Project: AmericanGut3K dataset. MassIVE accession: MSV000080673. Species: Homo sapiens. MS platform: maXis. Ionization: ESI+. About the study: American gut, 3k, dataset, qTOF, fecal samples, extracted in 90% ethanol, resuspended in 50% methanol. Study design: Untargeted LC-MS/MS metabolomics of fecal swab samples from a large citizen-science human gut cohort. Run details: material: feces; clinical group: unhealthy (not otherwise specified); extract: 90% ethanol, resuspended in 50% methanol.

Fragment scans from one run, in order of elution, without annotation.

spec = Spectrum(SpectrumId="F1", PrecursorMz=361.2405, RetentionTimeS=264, peaks=[(361.238, 10000), (343.222, 5288), (137.098, 3691), (297.217, 2947), (225.146, 2810), (325.215, 2727), (315.232, 2673), (269.188, 2260), (251.178, 1818), (171.121, 1515)])

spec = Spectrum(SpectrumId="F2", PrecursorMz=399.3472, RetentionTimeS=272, peaks=[(399.347, 10000), (367.006, 1582), (397.178, 953), (397.324, 953), (206.188, 913), (382.313, 913), (171.119, 670), (380.287, 670), (285.944, 609), (337.171, 609)])

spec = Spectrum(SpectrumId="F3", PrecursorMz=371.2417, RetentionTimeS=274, peaks=[(371.244, 10000), (237.148, 2571), (369.189, 1411), (269.944, 1317), (257.183, 1097), (234.776, 972), (75.040, 909), (185.119, 909), (309.163, 909), (173.094, 878)])

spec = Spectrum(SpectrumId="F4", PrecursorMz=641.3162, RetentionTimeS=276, peaks=[(516.236, 10000), (641.323, 4944), (301.153, 1686), (517.254, 1461), (180.111, 1377), (353.175, 1265), (245.132, 1208), (536.746, 1180), (316.851, 1152), (429.171, 1124)])

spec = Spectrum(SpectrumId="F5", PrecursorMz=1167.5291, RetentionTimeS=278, peaks=[(476.330, 10000), (461.204, 7631), (611.618, 7106), (1149.517, 6843), (212.127, 6313), (173.062, 5657), (135.083, 5131), (348.249, 5000), (310.047, 4869), (205.096, 4604)])

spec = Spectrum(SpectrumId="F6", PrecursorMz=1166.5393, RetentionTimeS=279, peaks=[(1166.526, 10000), (476.335, 5625), (348.244, 3125), (173.082, 2277), (738.689, 1786), (227.106, 1562), (293.154, 1517), (352.230, 1473), (673.510, 1473), (527.217, 1428)])

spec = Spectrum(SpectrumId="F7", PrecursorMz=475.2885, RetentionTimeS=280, peaks=[(475.282, 10000), (243.173, 1216), (454.088, 878), (473.289, 833), (175.110, 766), (371.253, 743), (416.712, 743), (430.305, 743), (387.208, 721), (363.369, 676)])

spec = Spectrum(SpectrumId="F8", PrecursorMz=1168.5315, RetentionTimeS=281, peaks=[(1168.538, 10000), (1166.530, 9673), (476.344, 1973), (155.072, 1137), (348.245, 1044), (349.252, 1021), (459.260, 975), (205.106, 952), (237.004, 928), (416.263, 859)])

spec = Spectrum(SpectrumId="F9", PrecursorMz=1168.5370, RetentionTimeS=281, peaks=[(1166.534, 10000), (1168.531, 9971), (184.134, 2074), (348.254, 1765), (691.212, 1641), (244.204, 1393), (476.347, 1362), (477.337, 1332), (963.555, 1332), (1122.219, 1238)])

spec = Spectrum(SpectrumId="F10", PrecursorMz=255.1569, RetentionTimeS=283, peaks=[(255.159, 10000), (116.071, 894), (109.102, 865), (239.150, 582), (195.146, 468), (149.134, 454), (241.070, 397), (133.086, 383), (123.084, 369), (153.090, 355)])

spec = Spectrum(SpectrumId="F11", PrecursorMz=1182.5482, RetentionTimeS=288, peaks=[(1182.552, 10000), (1180.545, 7979), (348.246, 2213), (490.344, 1437), (191.088, 971), (205.107, 912), (330.235, 815), (155.072, 777), (135.082, 738), (429.274, 718)])

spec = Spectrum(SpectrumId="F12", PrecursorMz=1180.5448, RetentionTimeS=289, peaks=[(1180.552, 10000), (490.347, 1873), (348.245, 1758), (169.134, 1005), (1098.525, 959), (891.031, 913), (131.090, 891), (243.117, 845), (329.220, 776), (387.256, 776)])

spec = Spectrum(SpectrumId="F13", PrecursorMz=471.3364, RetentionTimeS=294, peaks=[(171.138, 10000), (453.305, 1761), (172.141, 1261), (469.204, 1248), (471.337, 479), (454.308, 404), (133.088, 359)])

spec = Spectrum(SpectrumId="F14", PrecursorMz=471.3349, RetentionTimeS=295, peaks=[(171.138, 10000), (453.307, 1691), (172.142, 1302), (469.207, 488), (471.336, 416), (454.310, 363), (133.086, 349), (89.061, 303)])

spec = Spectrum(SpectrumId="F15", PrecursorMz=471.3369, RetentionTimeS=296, peaks=[(171.139, 10000), (453.310, 1562), (172.143, 1038), (454.310, 677), (89.061, 552), (471.333, 360)])

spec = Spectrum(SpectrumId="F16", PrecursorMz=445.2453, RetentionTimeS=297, peaks=[(445.241, 10000), (147.117, 499), (189.162, 468), (407.134, 374), (414.140, 374), (187.155, 353), (296.195, 322), (95.084, 312), (441.121, 312), (244.947, 291)])

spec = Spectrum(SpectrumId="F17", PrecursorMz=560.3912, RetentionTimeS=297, peaks=[(171.138, 10000), (558.385, 3494), (541.357, 1842), (172.141, 1066), (133.086, 602), (542.364, 486), (89.060, 351)])

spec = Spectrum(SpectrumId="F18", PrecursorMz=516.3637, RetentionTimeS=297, peaks=[(171.138, 10000), (514.358, 2622), (497.333, 1738), (172.142, 911), (498.336, 440), (133.086, 398), (89.061, 357)])

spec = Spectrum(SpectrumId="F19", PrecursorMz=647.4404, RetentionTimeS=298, peaks=[(171.139, 10000), (647.440, 2114), (629.412, 1294), (133.088, 887), (172.143, 648), (630.421, 542), (89.060, 453), (177.111, 377)])

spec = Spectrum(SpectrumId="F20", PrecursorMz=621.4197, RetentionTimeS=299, peaks=[(621.417, 10000), (540.008, 5469), (477.987, 2520), (558.014, 1774), (245.938, 1727), (269.937, 1617), (393.974, 1558), (475.993, 1417), (331.953, 1318), (289.941, 1307)])

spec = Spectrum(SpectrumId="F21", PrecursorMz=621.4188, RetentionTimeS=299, peaks=[(621.418, 10000), (540.005, 4241), (393.969, 1562), (245.937, 1310), (475.994, 1254), (269.938, 1229), (477.986, 1212), (351.959, 1169), (267.941, 1110), (558.011, 1107)])

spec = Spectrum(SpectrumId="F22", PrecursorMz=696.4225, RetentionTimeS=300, peaks=[(696.423, 10000), (551.301, 609), (693.452, 339), (171.137, 286), (172.142, 191), (686.297, 171), (193.113, 168), (693.277, 168), (87.043, 141), (519.232, 141)])

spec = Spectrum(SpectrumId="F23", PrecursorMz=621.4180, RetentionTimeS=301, peaks=[(621.419, 10000), (540.007, 4431), (477.989, 2769), (393.971, 2386), (245.936, 2356), (475.993, 2257), (331.954, 2213), (287.948, 2026), (558.021, 1913), (455.989, 1731)])

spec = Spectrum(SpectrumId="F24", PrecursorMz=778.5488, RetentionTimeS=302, peaks=[(171.138, 10000), (89.062, 1265), (172.143, 1190), (761.492, 1063), (133.085, 978), (87.044, 765), (215.166, 574), (584.224, 553), (91.930, 489), (373.137, 468)])

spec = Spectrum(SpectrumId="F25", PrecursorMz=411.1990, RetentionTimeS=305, peaks=[(411.203, 10000), (351.180, 2566), (409.220, 1342), (409.186, 795), (161.142, 679), (349.194, 662), (189.131, 612), (282.070, 596), (409.020, 596), (279.240, 530)])

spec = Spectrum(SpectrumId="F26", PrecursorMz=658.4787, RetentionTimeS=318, peaks=[(117.092, 10000), (175.135, 7300), (233.176, 3562), (655.292, 1840), (655.333, 1666), (291.217, 1523), (292.222, 1523), (349.256, 1523), (133.083, 1207), (117.069, 1178)])

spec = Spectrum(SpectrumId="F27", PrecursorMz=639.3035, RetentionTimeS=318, peaks=[(639.296, 10000), (313.271, 7031), (259.170, 5000), (199.148, 4709), (579.276, 4709), (581.268, 2681), (89.060, 2428), (177.113, 2029), (582.279, 1992), (169.082, 1812)])

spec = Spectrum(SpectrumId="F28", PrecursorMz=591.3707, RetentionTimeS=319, peaks=[(591.368, 10000), (284.138, 1024), (503.808, 1024), (231.100, 1000), (589.360, 975), (530.334, 951), (545.366, 951), (280.131, 878), (589.314, 854), (419.222, 829)])

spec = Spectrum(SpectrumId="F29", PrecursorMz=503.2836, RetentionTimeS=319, peaks=[(503.281, 10000), (87.044, 1100), (428.231, 1100), (327.196, 861), (292.784, 837), (226.046, 814), (247.190, 814), (448.203, 814), (501.301, 814), (100.033, 789)])

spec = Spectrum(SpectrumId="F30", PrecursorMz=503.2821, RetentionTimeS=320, peaks=[(503.284, 10000), (501.311, 1820), (457.281, 1348), (368.209, 1111), (195.003, 1088), (147.117, 1040), (177.123, 993), (187.155, 875), (455.215, 851), (87.044, 756)])
